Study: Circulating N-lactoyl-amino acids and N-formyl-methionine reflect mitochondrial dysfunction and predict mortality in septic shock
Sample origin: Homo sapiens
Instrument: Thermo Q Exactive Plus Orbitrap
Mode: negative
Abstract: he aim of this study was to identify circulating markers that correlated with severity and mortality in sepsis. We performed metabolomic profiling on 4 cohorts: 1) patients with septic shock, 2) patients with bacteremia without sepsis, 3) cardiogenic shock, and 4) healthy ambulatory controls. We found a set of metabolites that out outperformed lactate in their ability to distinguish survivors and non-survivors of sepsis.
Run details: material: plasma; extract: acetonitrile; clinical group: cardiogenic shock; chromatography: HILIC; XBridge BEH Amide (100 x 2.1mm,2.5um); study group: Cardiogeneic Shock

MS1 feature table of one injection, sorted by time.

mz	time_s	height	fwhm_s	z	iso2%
155.007	170	3.4e4	24	-	-
205.072	170	3.1e4	10	-	-
207.051	170	2.9e4	11	-	-
436.136	172	2.3e5	8	1	-
117.051	172	1.9e5	25	-	-
155.071	172	1.5e5	26	-	-
261.074	172	1.3e5	20	-	-
106.041	172	9.7e4	35	-	-
227.054	172	9.4e4	16	-	-
144.967	172	8.0e4	20	-	-
132.075	172	5.9e4	23	-	-
147.977	172	5.4e4	20	-	-
340.104	172	5.1e4	6	-	-
225.009	172	4.9e4	19	-	-
343.077	172	4.0e4	16	-	-
180.926	172	3.2e4	24	-	-
289.221	172	3.2e4	18	-	-
130.041	172	3.0e4	29	-	-
198.010	172	2.9e4	15	-	-
139.051	172	2.9e4	10	-	-
117.052	173	1.6e5	13	-	-
375.106	173	7.5e4	9	-	-
84.029	173	4.8e4	26	-	-
239.080	173	2.9e4	19	-	-
117.060	174	2.0e5	24	-	-
178.042	174	1.4e5	31	-	-
291.059	174	1.1e5	13	-	-
90.022	174	1.0e5	13	-	-
212.129	174	9.5e4	23	-	-
267.109	174	6.3e4	11	-	-
153.042	174	6.3e4	11	-	-
277.976	174	5.4e4	18	-	-
257.992	174	5.3e4	18	-	-
217.089	174	5.1e4	11	-	-
216.007	174	3.8e4	15	-	-
583.256	174	3.3e4	11	-	-
239.105	174	3.0e4	9	-	-
134.061	175	8.1e5	24	-	-
200.033	175	4.5e5	18	1	-
263.029	175	3.1e5	18	-	-
288.049	175	1.5e5	13	1	-
199.059	175	9.7e4	19	-	-
238.007	175	9.4e4	20	-	-
357.110	175	7.2e4	13	-	-
352.016	175	3.8e4	16	-	-
178.064	175	3.1e4	10	-	-
117.061	177	1.9e5	5	-	-
379.091	177	1.8e5	15	1	-
119.060	177	1.8e5	24	-	-
125.024	177	1.5e5	24	-	-
186.041	177	1.5e5	16	-	-
260.054	177	1.5e5	18	1	-
179.048	177	8.1e4	13	-	-
117.062	177	6.3e4	18	-	-
242.985	177	5.5e4	108	-	-
117.070	177	4.7e4	8	-	-
122.025	177	4.0e4	29	-	-
120.057	177	3.9e4	24	-	-
241.217	177	3.5e4	20	-	-
477.214	177	3.3e4	37	-	-
321.096	177	3.1e4	18	-	-
151.061	178	5.0e5	11	1	-
99.009	178	3.6e5	28	-	-
460.147	178	3.3e4	9	-	-
108.020	178	3.1e4	24	-	-
117.042	178	3.0e4	5	-	-
319.033	178	2.9e4	18	-	-
300.039	179	1.1e5	36	-	-
320.066	179	6.4e4	17	-	-
149.082	179	4.3e4	9	-	-
362.119	179	3.6e4	15	-	-
310.031	179	3.3e4	14	-	-
305.997	179	3.2e4	14	-	-
284.089	180	4.0e5	11	1	-
341.110	180	9.1e4	11	-	-
317.066	180	8.6e4	11	-	-
114.936	180	5.9e4	52	-	-
134.047	180	5.3e4	29	-	-
91.040	180	4.6e4	8	-	-
463.147	180	3.6e4	11	-	-
322.029	180	3.5e4	15	-	-
147.066	182	2.0e5	16	-	-
149.047	182	1.3e5	10	-	-
152.046	182	5.2e4	13	-	-
243.039	182	3.2e4	13	-	-
366.092	182	3.0e4	9	-	-
93.035	182	2.9e4	15	-	-
603.223	182	2.9e4	15	-	-
131.071	183	8.7e5	24	-	-
73.030	183	5.2e5	29	-	-
98.025	183	4.3e5	25	1	-
156.991	183	2.8e5	97	-	-
356.099	183	9.7e4	10	-	-
240.025	183	9.7e4	18	-	-
262.033	183	7.6e4	18	-	-
263.054	183	6.5e4	9	-	-
203.033	183	6.3e4	9	-	-
101.981	183	4.1e4	21	-	-
267.073	183	4.0e4	11	-	-
177.040	184	3.0e5	14	-	-
146.966	184	1.2e5	20	-	-
213.002	184	4.2e4	10	-	-
216.033	184	3.9e4	10	-	-
266.028	184	3.8e4	8	-	-
382.091	184	3.6e4	8	-	-
135.056	184	3.0e4	28	-	-
157.013	185	4.4e5	5	-	-
91.030	185	2.8e5	37	-	-
124.002	185	2.4e5	30	-	-
217.034	185	1.4e5	5	-	-
344.208	185	4.4e4	7	-	-
223.020	185	4.0e4	14	-	-
275.997	185	3.5e4	10	-	-
135.012	185	3.4e4	10	-	-
306.058	187	7.5e5	7	1	-
422.121	187	6.9e5	6	1	-
192.990	187	4.0e5	5	-	-
236.010	187	3.2e5	20	-	-
97.041	187	2.1e5	117	-	-
194.987	187	1.2e5	5	-	-
159.103	187	8.0e4	24	-	-
435.089	188	2.2e5	5	-	-
119.947	188	2.1e5	6	-	-
130.023	188	2.0e5	15	-	-
239.009	188	1.3e5	5	-	-
195.087	188	8.0e4	9	-	-
135.067	188	7.7e4	7	-	-
121.944	188	7.0e4	5	-	-
297.051	188	5.8e4	5	-	-
241.006	188	4.3e4	7	-	-
421.093	188	4.2e4	5	-	-
213.017	189	5.0e5	20	-	-
197.808	189	4.7e5	14	-	-
303.083	189	2.5e5	9	-	-
109.041	189	1.1e5	32	-	-
186.056	189	9.9e4	12	-	-
528.046	189	6.5e4	8	-	-
262.620	189	4.4e4	5	-	-
142.066	189	4.2e4	10	-	-
290.919	190	4.5e5	8	-	-
252.946	190	3.7e5	8	-	-
195.811	190	3.2e5	15	-	-
425.120	190	1.9e5	10	-	-
304.896	190	1.6e5	7	-	-
302.899	190	1.3e5	7	-	-
617.217	190	1.2e5	12	-	-
211.097	190	8.9e4	11	-	-
480.922	190	8.4e4	6	-	-
266.923	190	8.1e4	6	-	-
482.919	190	8.0e4	5	-	-
202.072	190	7.1e4	14	-	-
337.040	190	6.3e4	8	-	-
246.044	190	6.0e4	18	-	-
250.949	191	5.9e5	9	-	-
269.151	191	5.7e5	7	1	-
154.881	191	4.5e5	12	-	-
581.241	191	3.3e5	22	1	-
92.026	191	2.7e5	13	-	-
136.028	191	2.3e5	8	-	-
245.139	191	1.7e5	13	-	-
167.837	191	1.3e5	14	-	-
169.834	191	1.2e5	15	-	-
344.730	191	1.1e5	12	-	-
255.822	191	1.0e5	8	-	-
200.056	191	1.0e5	9	-	-
356.140	191	9.1e4	6	-	-
339.050	191	8.7e4	8	-	-
268.920	191	8.5e4	6	-	-
443.075	191	7.2e4	7	-	-
264.018	191	7.0e4	15	-	-
305.127	191	6.3e4	5	-	-
214.836	191	6.0e4	12	-	-
320.163	191	5.5e4	6	-	-
158.871	191	5.3e4	13	-	-
236.057	191	5.1e4	6	-	-
446.671	191	4.6e4	10	-	-
380.119	191	4.5e4	5	-	-
280.037	193	5.5e5	8	-	-
108.902	193	5.0e5	16	-	-
294.993	193	3.9e5	12	-	-
144.045	193	3.2e5	8	-	-
284.775	193	2.7e5	13	-	-
112.047	193	2.3e5	6	-	-
110.025	193	2.2e5	11	-	-
248.973	193	1.8e5	72	-	-
281.020	193	1.7e5	9	-	-
282.033	193	1.7e5	8	-	-
282.777	193	1.6e5	13	-	-
476.182	193	1.6e5	12	1	-
226.816	193	1.3e5	12	-	-
168.857	193	1.3e5	12	-	-
508.111	193	1.3e5	12	-	-
175.025	193	1.0e5	14	-	-
152.035	193	9.6e4	7	-	-
378.122	193	7.5e4	6	-	-
211.061	193	7.5e4	12	-	-
342.025	193	7.4e4	6	-	-
178.040	193	7.3e4	25	-	-
330.754	193	7.2e4	10	-	-
306.893	193	6.9e4	6	-	-
